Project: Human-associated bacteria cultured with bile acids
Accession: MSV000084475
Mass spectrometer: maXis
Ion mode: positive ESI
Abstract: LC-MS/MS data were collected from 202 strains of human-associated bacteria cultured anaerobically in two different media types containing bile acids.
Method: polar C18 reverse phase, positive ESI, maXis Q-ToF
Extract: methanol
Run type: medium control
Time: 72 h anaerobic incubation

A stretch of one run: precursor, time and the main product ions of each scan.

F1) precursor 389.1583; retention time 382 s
# Dominant, >33%
323.078, 287.056, 247.043, 229.036
# Intermediate, 8-33%
288.059, 249.042, 229.066, 212.033, 211.030, 96.899

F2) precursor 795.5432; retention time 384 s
# Dominant, >33%
795.542
# Intermediate, 8-33%
184.075
# Minor, <8%
662.964, 591.095, 459.174, 204.088, 194.126, 135.970, 126.057, 115.960

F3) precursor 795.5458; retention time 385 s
# Dominant, >33%
795.542
# Intermediate, 8-33%
274.961, 204.086, 195.006, 146.987, 133.967
# Minor, <8%
292.110, 284.796, 149.060, 75.045

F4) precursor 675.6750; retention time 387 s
# Dominant, >33%
184.072
# Intermediate, 8-33%
338.346, 321.310, 149.129
# Minor, <8%
397.285, 391.215, 284.028, 158.954, 128.107, 125.134

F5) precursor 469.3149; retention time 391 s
# Dominant, >33%
469.318
# Intermediate, 8-33%
239.886
# Minor, <8%
397.262, 325.137, 224.914, 218.943, 206.930, 205.868, 185.080, 156.998

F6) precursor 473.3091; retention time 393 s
# Dominant, >33%
473.305
# Intermediate, 8-33%
415.307, 284.814, 204.062, 200.952, 171.145, 152.025
# Minor, <8%
283.265, 212.202, 124.082

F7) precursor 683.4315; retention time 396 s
# Dominant, >33%
683.436
# Minor, <8%
645.353, 563.116, 399.182, 360.031, 297.175, 213.045, 179.107, 137.098, 95.049

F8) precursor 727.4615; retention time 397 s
# Dominant, >33%
727.454
# Intermediate, 8-33%
686.456, 685.429, 590.251, 548.545, 282.289, 264.266, 184.140, 145.095, 90.975

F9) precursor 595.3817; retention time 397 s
# Dominant, >33%
595.383
# Minor, <8%
409.120, 345.991, 225.053, 197.991, 184.076, 177.047, 158.984, 135.976, 128.072

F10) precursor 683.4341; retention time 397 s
# Dominant, >33%
683.432
# Intermediate, 8-33%
680.592, 568.999, 542.508, 412.827, 395.235, 323.922, 320.946, 319.224, 239.131

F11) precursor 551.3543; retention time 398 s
# Dominant, >33%
551.356
# Intermediate, 8-33%
549.391, 548.509, 331.253, 279.050, 184.072, 174.029, 124.937, 110.096, 81.069

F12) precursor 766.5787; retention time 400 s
# Dominant, >33%
766.581, 357.279
# Intermediate, 8-33%
358.287, 226.950, 102.128
# Minor, <8%
764.504, 626.573, 584.539, 565.306, 365.113

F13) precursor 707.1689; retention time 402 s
# Dominant, >33%
707.170
# Intermediate, 8-33%
577.122, 413.265, 354.116, 264.265, 250.176, 186.075, 184.072, 138.054, 113.097

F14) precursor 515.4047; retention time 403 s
# Dominant, >33%
83.060
# Intermediate, 8-33%
455.334, 84.065
# Minor, <8%
513.506, 513.419, 512.504, 456.344, 283.267, 279.096, 229.172

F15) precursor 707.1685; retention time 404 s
# Dominant, >33%
707.173, 184.073
# Intermediate, 8-33%
299.197, 238.899, 185.072, 184.888
# Minor, <8%
676.232, 451.326, 401.300, 127.109

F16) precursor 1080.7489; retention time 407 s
# Dominant, >33%
577.577, 576.576, 264.268
# Intermediate, 8-33%
1064.768, 1062.755, 940.666, 558.562, 282.272, 265.275, 252.264

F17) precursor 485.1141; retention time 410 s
# Dominant, >33%
485.112
# Intermediate, 8-33%
442.310, 407.498, 280.079, 182.915, 151.073
# Minor, <8%
439.837, 410.877, 233.150, 122.104

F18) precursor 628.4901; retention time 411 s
# Dominant, >33%
561.505, 560.503
# Intermediate, 8-33%
562.521, 282.276, 264.267
# Minor, <8%
382.334, 275.246, 198.190, 124.021, 84.042

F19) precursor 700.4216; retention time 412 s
# Dominant, >33%
561.507, 560.502
# Intermediate, 8-33%
562.506, 304.260, 184.072
# Minor, <8%
698.591, 563.496, 290.248, 277.112, 264.264

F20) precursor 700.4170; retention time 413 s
# Dominant, >33%
561.506, 560.503
# Intermediate, 8-33%
304.261, 265.272, 184.073
# Minor, <8%
562.510, 540.463, 435.203, 211.051, 134.090

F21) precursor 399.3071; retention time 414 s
# Dominant, >33%
399.308
# Intermediate, 8-33%
298.270
# Minor, <8%
353.253, 299.280, 239.186, 215.178, 167.997, 147.115, 96.995, 86.059

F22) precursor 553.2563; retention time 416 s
# Dominant, >33%
553.255, 551.632, 550.631, 264.271
# Intermediate, 8-33%
550.406, 282.276, 279.234, 252.272, 122.082, 95.086

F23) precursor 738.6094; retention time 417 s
# Dominant, >33%
735.531, 683.480, 682.485, 558.490, 145.124, 86.098
# Intermediate, 8-33%
736.547, 736.493, 576.497, 559.483

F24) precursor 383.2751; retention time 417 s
# Dominant, >33%
383.275
# Intermediate, 8-33%
326.337, 184.883, 120.052, 116.972
# Minor, <8%
335.272, 202.156, 178.905, 145.096, 99.099

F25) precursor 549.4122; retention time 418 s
# Dominant, >33%
549.417, 439.385, 355.284, 333.276, 315.271, 299.217, 238.953, 210.182, 115.967, 96.995

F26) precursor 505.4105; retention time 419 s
# Dominant, >33%
505.411, 264.269
# Intermediate, 8-33%
503.403, 503.371, 502.388, 371.165, 265.260, 240.231, 184.891, 119.090

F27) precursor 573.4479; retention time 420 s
# Dominant, >33%
571.477, 437.202, 281.197, 276.943, 264.271, 206.094, 201.951, 184.889, 184.071, 177.022
